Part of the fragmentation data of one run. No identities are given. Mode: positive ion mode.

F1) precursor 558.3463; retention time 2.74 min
++++, >60%: [263.1420, 360.1955]
++, 5-25%: [171.1495, 229.1536, 264.1442, 361.2012]
+, <5%: [70.0666, 116.0752, 195.1123, 197.1235, 199.1402, 202.1278, 327.2117]

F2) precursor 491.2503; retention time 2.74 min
++++, >60%: [120.0835, 217.1347, 245.1292, 263.1405, 376.1705]
+++, 25-60%: [104.0565, 201.1093, 229.1132]
++, 5-25%: [70.0612, 105.0655, 116.0754, 177.0590, 188.0638, 202.1097, 211.0781, 218.1368, 246.1273, 328.1717, 346.1661, 358.1461, 377.1790, 423.6606]

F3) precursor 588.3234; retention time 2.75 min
++++, >60%: [217.1367, 227.1066, 344.1825]
+++, 25-60%: [199.1129, 229.1288, 245.1301, 491.2486]
++, 5-25%: [118.0873, 136.0227, 157.0574, 184.1424, 185.0863, 211.1459, 218.1311, 228.1044, 247.1285, 270.1226, 326.1729, 327.1685, 342.2048, 480.7207, 536.2209]

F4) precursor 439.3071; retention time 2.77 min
++++, >60%: [183.1508, 211.1451]
+++, 25-60%: [229.1534]
++, 5-25%: [70.0666, 86.0969, 116.0695, 184.1517, 212.1514, 324.2323, 326.2105, 327.2039]
+, <5%: [98.0618, 126.0578, 230.1573]

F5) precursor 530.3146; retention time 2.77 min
++++, >60%: [229.1562]
+++, 25-60%: [155.0841, 383.2302]
++, 5-25%: [120.0816, 127.0840, 183.1514, 217.1358, 230.1604, 245.1304, 284.1396, 286.1788]
+, <5%: [302.1539, 384.2304, 393.2102, 399.1967]

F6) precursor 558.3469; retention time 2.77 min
++++, >60%: [263.1405, 360.1942]
++, 5-25%: [171.1493, 199.1407, 264.1420, 361.1960]
+, <5%: [70.0641, 195.1143, 265.1435, 362.1915]

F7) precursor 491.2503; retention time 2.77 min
++++, >60%: [217.1324, 376.1664]
+++, 25-60%: [104.0546, 120.0839, 201.1078, 229.1086, 245.1320, 263.1417]
++, 5-25%: [98.0966, 116.0699, 136.0746, 143.0770, 173.1174, 181.0959, 212.0884, 240.0687, 246.1360, 321.1387, 328.1608, 329.1681, 360.1840, 377.1652]

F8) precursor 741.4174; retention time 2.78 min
++++, >60%: [230.1146]
+++, 25-60%: [337.2254, 512.2908]
++, 5-25%: [183.1546, 188.1510, 217.1359, 227.1092, 231.1166, 245.1255, 252.1331, 268.1614, 285.2007, 286.1992, 313.1843, 365.2224, 366.2229, 371.2008, 399.2118, 484.2834, 485.3006, 594.3275, 595.3114]

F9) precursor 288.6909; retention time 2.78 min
++++, >60%: [110.0727, 178.1367, 223.1570]
+++, 25-60%: [251.1518]
++, 5-25%: [70.0651, 87.0985, 95.0650, 111.0745, 116.0656, 120.0834, 150.1223, 164.0753, 165.1384, 179.1455, 182.1066, 184.0730, 194.1165, 199.1213, 206.1344, 207.1331, 224.1576, 270.1696]

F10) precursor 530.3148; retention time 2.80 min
++++, >60%: [229.1568]
+++, 25-60%: [155.0826]
++, 5-25%: [70.0656, 120.0827, 127.0882, 217.1333, 230.1595, 284.1427, 286.1824, 302.1539, 383.2311]
+, <5%: [128.0918, 156.0835, 183.1535, 245.1285, 399.2025]

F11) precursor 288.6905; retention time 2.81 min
++++, >60%: [110.0715, 178.1347, 223.1562]
+++, 25-60%: [116.0715]
++, 5-25%: [70.0642, 86.0963, 95.0589, 123.1198, 132.0748, 138.0671, 141.0942, 166.0639, 172.0737, 185.1297, 193.1322, 205.1384, 206.1346, 213.0923, 224.1555, 233.1376, 251.1542, 252.1571]

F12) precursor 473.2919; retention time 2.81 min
++++, >60%: [229.1574]
++, 5-25%: [183.1472, 205.0927, 217.1333, 218.1386, 230.1638, 242.1572, 245.1289, 246.1262, 301.1405, 323.1760]
+, <5%: [120.0776, 126.0579, 128.0624, 136.0896, 211.1575, 227.0659, 231.1565, 263.1469, 280.1183, 377.9086, 399.1007]

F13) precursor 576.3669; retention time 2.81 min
++++, >60%: [211.1453, 223.1582, 251.1513]
+++, 25-60%: [116.0751, 178.1358, 183.1535, 326.2049]
++, 5-25%: [73.0370, 184.1683, 200.0670, 200.1301, 206.1307, 212.1391, 222.1214, 224.1592, 229.1546, 233.1181, 248.1650, 252.1538, 261.1322, 360.2013, 461.2903]

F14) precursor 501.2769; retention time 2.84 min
++++, >60%: [230.1152]
+++, 25-60%: [155.0843, 184.0755, 337.2245]
++, 5-25%: [70.0719, 120.0845, 136.0747, 183.0961, 183.1521, 204.1460, 213.0886, 216.1019, 229.0997, 233.1320, 240.1759, 245.1275, 252.1355, 261.1196, 301.2008, 365.2276, 390.1809, 399.1982]

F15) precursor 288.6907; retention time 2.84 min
++++, >60%: [110.0732]
+++, 25-60%: [178.1344, 223.1566]
++, 5-25%: [68.0539, 70.0640, 86.0962, 95.0604, 107.0609, 116.0743, 141.0941, 145.0739, 159.0687, 161.0604, 179.1289, 181.1018, 206.1285, 224.1705, 229.1644, 234.1251, 251.1454, 252.1569, 273.1638]

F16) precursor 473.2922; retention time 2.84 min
++++, >60%: [229.1570]
+++, 25-60%: [217.1355]
++, 5-25%: [120.0804, 215.1396, 231.1563, 245.1329, 376.2173]
+, <5%: [70.0612, 98.0651, 121.0913, 175.1051, 218.1367, 230.1680, 255.1516, 263.1507, 277.1179, 279.1162, 282.1165, 288.1760, 294.1140, 339.1223, 366.1070]

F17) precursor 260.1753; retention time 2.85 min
++++, >60%: [175.0644]
+++, 25-60%: [103.0952, 130.0680, 147.0638, 148.0678, 158.0815, 159.0646]
++, 5-25%: [104.0488, 111.0745, 119.0728, 133.0507, 160.0751, 162.0650, 172.0820, 177.0758, 186.0626, 187.0598, 188.0705, 198.0884, 200.1120, 214.1169, 258.1946]

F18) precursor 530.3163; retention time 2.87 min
++++, >60%: [229.1575]
+++, 25-60%: [155.0834]
++, 5-25%: [70.0662, 120.0818, 127.0882, 230.1596, 284.1408]
+, <5%: [217.1342, 245.1327, 274.1561, 302.1489, 383.2297]

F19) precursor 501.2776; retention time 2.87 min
++++, >60%: [230.1155]
+++, 25-60%: [155.0827, 183.1489, 213.0897, 245.1313, 261.1249, 301.1958, 337.2238]
++, 5-25%: [70.0648, 120.0823, 136.0787, 204.1359, 217.1347, 223.1474, 231.1166, 233.1315, 240.1706, 252.1370, 365.2200, 390.1825, 408.1898, 476.2573]

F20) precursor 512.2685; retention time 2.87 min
++++, >60%: [136.0744, 217.1334]
+++, 25-60%: [233.1327]
++, 5-25%: [116.0734, 120.0764, 183.1560, 218.1365, 230.1176, 245.1316, 290.1701, 309.1928, 319.1770, 359.2131, 360.0948, 373.2117, 373.7223, 377.6727, 382.1759, 393.1921, 394.2002, 397.1670, 502.2553]

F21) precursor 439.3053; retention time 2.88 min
++++, >60%: [229.1566, 326.2053]
+++, 25-60%: [183.1484]
++, 5-25%: [70.0685, 86.0961, 147.1152, 167.1140, 168.1580, 175.1303, 181.1016, 185.1034, 211.1426, 213.1185, 214.1167, 218.1306, 223.0686, 230.1555, 231.1616, 252.1365, 278.1797, 327.2134, 382.1576]

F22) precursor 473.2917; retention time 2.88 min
++++, >60%: [229.1566]
+++, 25-60%: [217.1338]
++, 5-25%: [70.0679, 116.0734, 120.0834, 132.0893, 139.0949, 183.1532, 184.1508, 211.1093, 212.0976, 218.1391, 230.1628, 241.1165, 245.1266, 264.1480, 270.0438, 274.1230, 293.1635, 334.1170, 376.2226, 459.1665]

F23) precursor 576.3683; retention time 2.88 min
++++, >60%: [211.1454, 223.1582, 251.1501]
+++, 25-60%: [183.1498, 229.1574, 326.2089]
++, 5-25%: [110.0732, 139.0922, 171.1050, 178.1350, 179.1427, 184.1508, 226.1541, 252.1567, 277.1317, 287.1380, 318.1075, 324.1382, 327.2139, 330.2023, 346.1775, 383.2201]

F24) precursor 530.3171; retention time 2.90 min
++++, >60%: [229.1573]
+++, 25-60%: [155.0826]
++, 5-25%: [120.0832, 127.0883, 230.1599, 284.1397]
+, <5%: [70.0654, 217.1346, 245.1304, 274.1569, 302.1524]

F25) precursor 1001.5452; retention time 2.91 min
++++, >60%: [230.1174, 337.2242, 365.2201, 594.3233]
+++, 25-60%: [183.1501, 245.1305, 252.1353, 261.1225]
++, 5-25%: [136.0771, 155.0832, 217.1333, 233.1322, 268.1642, 338.2221, 366.2233, 387.2078, 390.1871, 408.1863, 484.2937, 595.3386, 772.3942, 773.4020]

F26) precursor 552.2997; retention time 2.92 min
++++, >60%: [229.1637, 439.1969]
+++, 25-60%: [211.1432, 342.1422]
++, 5-25%: [70.0664, 120.0693, 127.0903, 183.1560, 213.1113, 230.1504, 231.1684, 241.0273, 245.1239, 249.1193, 272.1741, 286.1170, 317.0850, 324.1380, 397.0525, 416.0848, 423.1876, 437.3070]

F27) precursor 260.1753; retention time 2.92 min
++++, >60%: [147.0688, 175.0657]
+++, 25-60%: [159.0706, 162.0546, 172.0750, 186.0907, 188.0657]
++, 5-25%: [105.0653, 110.0757, 123.0135, 131.0656, 145.0583, 146.0624, 150.0363, 158.0572, 160.0668, 163.0562, 176.0733, 177.0671, 212.0232, 221.1023, 242.1567]

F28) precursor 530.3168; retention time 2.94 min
++++, >60%: [229.1566]
+++, 25-60%: [155.0829]
++, 5-25%: [127.0888, 230.1599, 284.1385]
+, <5%: [70.0657, 156.0835, 183.1487, 274.1562, 302.1481, 376.2252]

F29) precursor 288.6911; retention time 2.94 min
++++, >60%: [110.0722, 178.1325, 223.1562]
+++, 25-60%: [116.0719]
++, 5-25%: [95.0608, 102.0879, 111.0743, 119.0656, 138.0667, 161.1086, 167.1140, 179.1368, 181.1135, 183.1572, 184.0727, 187.0594, 194.1250, 206.1256, 207.1235, 234.1306, 251.1593, 252.1538]

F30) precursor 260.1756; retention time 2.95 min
++++, >60%: [175.0641]
+++, 25-60%: [159.0685]
++, 5-25%: [104.0550, 105.0456, 110.0689, 112.0234, 130.0677, 142.0646, 144.0543, 147.0721, 160.0453, 162.0565, 163.0600, 172.0732, 173.0864, 174.0520, 176.0626, 177.0754, 184.0640, 190.0833, 213.0917, 242.1466]

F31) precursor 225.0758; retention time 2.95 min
++++, >60%: [179.0614]
+++, 25-60%: [207.0568]
++, 5-25%: [129.0448, 130.0408, 152.0489, 153.0462, 178.0351, 180.0631, 181.0701, 196.0836, 197.0756, 208.0576]
+, <5%: [116.9676, 128.0548, 158.0891, 171.0621, 180.8270]

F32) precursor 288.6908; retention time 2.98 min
++++, >60%: [110.0717, 223.1578]
+++, 25-60%: [70.0672, 95.0588, 178.1355, 251.1489]
++, 5-25%: [83.0600, 86.0961, 111.0677, 116.0726, 117.0674, 134.0671, 167.1512, 175.0713, 179.1381, 183.1488, 195.1301, 206.1328, 216.1079, 220.1463, 224.1629, 252.1568]

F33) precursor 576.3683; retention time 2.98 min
++++, >60%: [211.1463, 223.1580]
+++, 25-60%: [183.1546, 229.1545, 251.1511]
++, 5-25%: [70.0665, 71.0677, 110.0739, 120.0834, 166.0674, 178.1326, 184.1454, 186.9813, 235.1366, 252.1568, 326.2104, 327.2117, 364.2311, 368.1218, 433.2912, 461.2899, 461.7104]

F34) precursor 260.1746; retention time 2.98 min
++++, >60%: [159.0722, 175.0668, 176.0712, 188.0692, 189.0789]
+++, 25-60%: [146.1043, 147.0629, 158.0669, 160.0831, 162.0568, 183.0712, 184.0730, 186.0863, 202.0621, 202.1638, 258.1691]
++, 5-25%: [84.0796, 120.0834, 200.1118, 215.1346, 241.0968, 244.1347]

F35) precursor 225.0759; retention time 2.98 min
++++, >60%: [179.0639]
+++, 25-60%: [207.0548]
++, 5-25%: [130.0416, 152.0513, 153.0440, 180.0638, 197.0785, 208.0606]
+, <5%: [178.0331, 181.0804, 209.2022, 210.1066]

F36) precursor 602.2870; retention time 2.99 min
++++, >60%: [217.1338]
+++, 25-60%: [245.1280, 340.1340]
++, 5-25%: [116.0708, 161.0442, 167.0806, 183.1488, 187.0946, 199.1123, 218.1400, 229.1503, 244.1397, 246.1406, 263.1338, 277.1599, 301.1512, 303.1788, 312.1398, 313.1704, 326.2071, 360.1960, 459.2104]

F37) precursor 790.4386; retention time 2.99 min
++++, >60%: [383.2310]
+++, 25-60%: [229.1572, 286.1761]
++, 5-25%: [120.0821, 155.0823, 211.1458, 217.1333, 230.1532, 233.1319, 245.1329, 261.1262, 269.1543, 337.2264, 365.2170, 384.2375, 385.2322, 408.1938, 530.3057, 531.3008, 562.2728]
+, <5%: [505.2422, 563.2698]

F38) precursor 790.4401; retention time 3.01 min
++++, >60%: [229.1552, 383.2299]
++, 5-25%: [70.0666, 120.0827, 136.0792, 155.0841, 217.1375, 230.1626, 233.1292, 245.1274, 261.1252, 286.1773, 287.1926, 384.2321, 390.1805, 408.1991, 530.2938]
+, <5%: [337.2176, 358.1794, 505.2468, 562.2557, 627.3588]

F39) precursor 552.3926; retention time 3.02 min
++++, >60%: [229.1567]
+++, 25-60%: [183.1517, 211.1442]
++, 5-25%: [197.1325, 199.1846, 230.1550, 324.2306, 389.2182, 473.6896]
+, <5%: [70.0666, 106.8830, 204.1446, 207.0509, 212.1595, 227.0948, 244.1352, 263.0516, 308.2126, 326.2150, 337.2122, 438.2283, 439.1895]

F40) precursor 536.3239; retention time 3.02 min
++++, >60%: [229.1543]
+++, 25-60%: [326.2043]
++, 5-25%: [87.0987, 147.0460, 186.1633, 199.0767, 211.0843, 215.0789, 217.1402, 226.1162, 228.1141, 230.1610, 244.0904, 258.0925, 259.1175, 308.1605, 323.1756, 325.1651, 365.2177, 394.1504, 490.2849, 490.7508]

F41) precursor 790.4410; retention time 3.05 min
++++, >60%: [383.2314]
+++, 25-60%: [229.1551, 384.2318]
++, 5-25%: [120.0845, 136.0760, 155.0830, 217.1346, 233.1300, 261.1258, 286.1777, 287.1779, 337.2299, 390.1780, 408.1886, 530.2980, 562.2631]
+, <5%: [126.0577, 230.1631, 365.2192, 385.2326, 409.2015, 627.3651]

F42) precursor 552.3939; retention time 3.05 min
++++, >60%: [229.1576]
+++, 25-60%: [183.1520, 211.1476]
++, 5-25%: [86.0937, 230.1584, 296.2366, 306.2208, 324.2260, 342.2524]
+, <5%: [181.1359, 226.1540, 238.1073, 239.1312, 255.1774, 319.1200, 358.2586, 379.6819, 421.2755, 550.2733]

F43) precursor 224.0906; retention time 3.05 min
++++, >60%: [179.0619]
+++, 25-60%: [207.0562]
++, 5-25%: [152.0443, 154.0523, 180.0602, 181.0790, 197.0758, 212.0604]
+, <5%: [128.0549, 178.0311, 182.0807, 196.0838, 208.0676]

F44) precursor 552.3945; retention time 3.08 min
++++, >60%: [211.1445, 229.1579]
+++, 25-60%: [183.1513]
++, 5-25%: [70.0675, 86.0958, 184.1524, 212.1472, 230.1662, 306.2221, 324.2302, 342.2397, 439.2953]
+, <5%: [343.2426, 421.2742]

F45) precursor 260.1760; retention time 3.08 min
++++, >60%: [159.0704, 175.0657]
+++, 25-60%: [176.0702, 186.0913]
++, 5-25%: [130.0679, 146.0596, 147.0704, 156.0921, 158.0605, 160.0700, 162.0577, 170.0560, 172.0720, 177.0672, 184.0767, 188.0761, 200.1117, 202.0912, 203.0891, 206.0702, 214.1166, 242.1606]

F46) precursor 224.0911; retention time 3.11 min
++++, >60%: [179.0615]
+++, 25-60%: [207.0560]
++, 5-25%: [152.0498, 170.0645, 171.0560, 180.0607, 181.0743, 196.0897, 208.0594]
+, <5%: [120.0415, 169.0768, 197.0687]

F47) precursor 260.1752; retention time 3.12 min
++++, >60%: [175.0652]
+++, 25-60%: [159.0682]
++, 5-25%: [116.0597, 130.0638, 144.0469, 146.0647, 158.0632, 160.0751, 161.0523, 162.0578, 172.0793, 174.0608, 176.0576, 183.0627, 184.0775, 186.0630, 187.0941, 188.0711, 237.0661, 242.1270, 252.0355, 258.1511]

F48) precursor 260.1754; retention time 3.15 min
++++, >60%: [159.0678, 175.0634]
+++, 25-60%: [147.0681, 162.0621, 186.0884, 188.0693]
++, 5-25%: [103.0497, 117.0572, 130.0632, 144.0463, 146.0604, 158.0599, 160.0666, 172.0820, 173.0863, 174.0940, 176.0681, 184.0764, 187.0965, 212.0693, 242.1564, 258.1556]

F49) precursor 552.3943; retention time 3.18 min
++++, >60%: [183.1474, 229.1575]
+++, 25-60%: [211.1480]
++, 5-25%: [70.0621, 132.0962, 176.0927, 188.0980, 212.1518, 213.1566, 217.1392, 227.1706, 230.1354, 278.2215, 294.9443, 308.1926, 312.0988, 324.2327, 372.2166, 411.8950, 412.1797, 421.2614, 511.8393]

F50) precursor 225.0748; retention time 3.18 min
++++, >60%: [179.0600]
+++, 25-60%: [178.0312, 207.0555]
++, 5-25%: [92.0502, 120.0457, 130.0385, 137.0051, 149.0305, 152.0553, 153.0535, 171.0545, 180.0633, 181.0668, 192.9897, 208.0575, 210.0044]

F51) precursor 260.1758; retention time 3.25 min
++++, >60%: [159.0689, 175.0647]
+++, 25-60%: [162.0582]
++, 5-25%: [132.0819, 146.0619, 147.0667, 158.0621, 160.0774, 163.0645, 172.0801, 176.0712, 186.0890, 187.1033, 188.0752, 189.0758, 190.0793, 199.1007, 200.1069, 214.0887, 242.1576, 258.1496]
+, <5%: [130.0679]

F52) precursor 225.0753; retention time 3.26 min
++++, >60%: [179.0627]
+++, 25-60%: [207.0546]
++, 5-25%: [120.0439, 154.0444, 178.0344, 180.0644, 208.0513]
+, <5%: [152.0510, 153.0414, 159.0649, 165.9502]

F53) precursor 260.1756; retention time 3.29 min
++++, >60%: [175.0647]
+++, 25-60%: [159.0681]
++, 5-25%: [146.0595, 147.0720, 158.0609, 160.0705, 162.0586, 172.0746, 176.0701, 186.0916, 188.0728, 200.1154]
+, <5%: [130.0566, 155.0588, 187.0945, 189.0807, 201.1231, 225.1489, 258.1529]

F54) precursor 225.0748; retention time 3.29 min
++++, >60%: [179.0620]
+++, 25-60%: [207.0574]
++, 5-25%: [152.0511, 153.0495, 171.0521, 178.0306, 197.0691, 208.0515]
+, <5%: [117.0506, 127.0330, 180.0666, 192.0088, 198.0884]

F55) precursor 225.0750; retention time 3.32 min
++++, >60%: [179.0620]
+++, 25-60%: [180.0648, 207.0556]
++, 5-25%: [152.0475, 153.0460, 171.0550, 181.0674, 197.0734, 208.0585]
+, <5%: [104.0487, 120.0345, 128.0550, 150.0364, 154.0366, 178.0303, 191.0031, 198.0704, 213.0641]

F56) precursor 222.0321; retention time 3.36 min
++++, >60%: [179.0608]
+++, 25-60%: [207.0576]
++, 5-25%: [132.0520, 147.0920, 152.0471, 153.0529, 176.0170, 204.0076]
+, <5%: [178.9150, 197.0579]

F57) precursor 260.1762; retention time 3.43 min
++++, >60%: [159.0696, 175.0650]
+++, 25-60%: [162.0534, 186.0895]
++, 5-25%: [146.0625, 147.0669, 158.0618, 160.0686, 172.0761, 176.0670, 184.0727, 187.0965, 188.0755, 189.0754, 190.0867, 258.1558]
+, <5%: [115.0592, 119.0726, 130.0605, 158.1373, 173.0919, 242.1467]

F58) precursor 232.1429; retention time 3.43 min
++++, >60%: [159.0678]
+++, 25-60%: [158.0635, 162.0575, 172.0760, 175.0645, 186.0923]
++, 5-25%: [68.0117, 116.0481, 130.0678, 131.0656, 140.0435, 144.0467, 145.0582, 146.0671, 147.0690, 160.0753, 163.0601, 173.0864, 188.0721, 196.0748, 204.0620]
+, <5%: [139.0722]

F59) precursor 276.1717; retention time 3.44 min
++++, >60%: [175.0649, 258.1485]
+++, 25-60%: [159.0684, 188.0672, 274.1821]
++, 5-25%: [144.0435, 146.0572, 154.0680, 158.0604, 172.0772, 176.0738, 177.0755, 178.0475, 183.0624, 185.0895, 186.0582, 198.0927, 200.1026, 201.0775, 202.0729, 214.0978, 240.1276]

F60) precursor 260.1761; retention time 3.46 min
++++, >60%: [175.0653]
+++, 25-60%: [159.0709, 186.0889]
++, 5-25%: [130.0645, 144.0457, 146.0631, 147.0706, 158.0604, 160.0737, 162.0583, 172.0781, 173.0812, 176.0726, 187.0893, 188.0715, 214.1263, 258.1778]
+, <5%: [116.0488, 120.0416, 189.0809, 200.1120, 202.0919]

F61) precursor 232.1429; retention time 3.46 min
++++, >60%: [159.0685, 175.0614]
+++, 25-60%: [146.0659, 158.0612, 172.0771, 176.0737, 186.0935]
++, 5-25%: [120.0765, 130.0318, 132.0821, 133.0802, 144.0470, 145.0509, 147.0575, 154.0684, 160.0661, 169.1183, 177.0759, 230.1497]

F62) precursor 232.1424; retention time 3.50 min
++++, >60%: [147.0679, 175.0652]
+++, 25-60%: [172.0821]
++, 5-25%: [93.0623, 118.0666, 130.0681, 133.0582, 146.0600, 162.0570, 174.0526, 176.0716, 186.0501, 188.0776, 189.0791, 230.1535]

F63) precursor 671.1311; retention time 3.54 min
++++, >60%: [347.0516]
++, 5-25%: [246.0050, 269.0689, 303.0602, 348.0546, 393.6561]
+, <5%: [128.0549, 183.1573, 235.0924, 270.0646, 339.0046, 349.0477, 350.0661, 380.2161, 404.0942, 490.7354]

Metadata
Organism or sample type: Pseudomonas aeruginosa
MS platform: microTOF LC
This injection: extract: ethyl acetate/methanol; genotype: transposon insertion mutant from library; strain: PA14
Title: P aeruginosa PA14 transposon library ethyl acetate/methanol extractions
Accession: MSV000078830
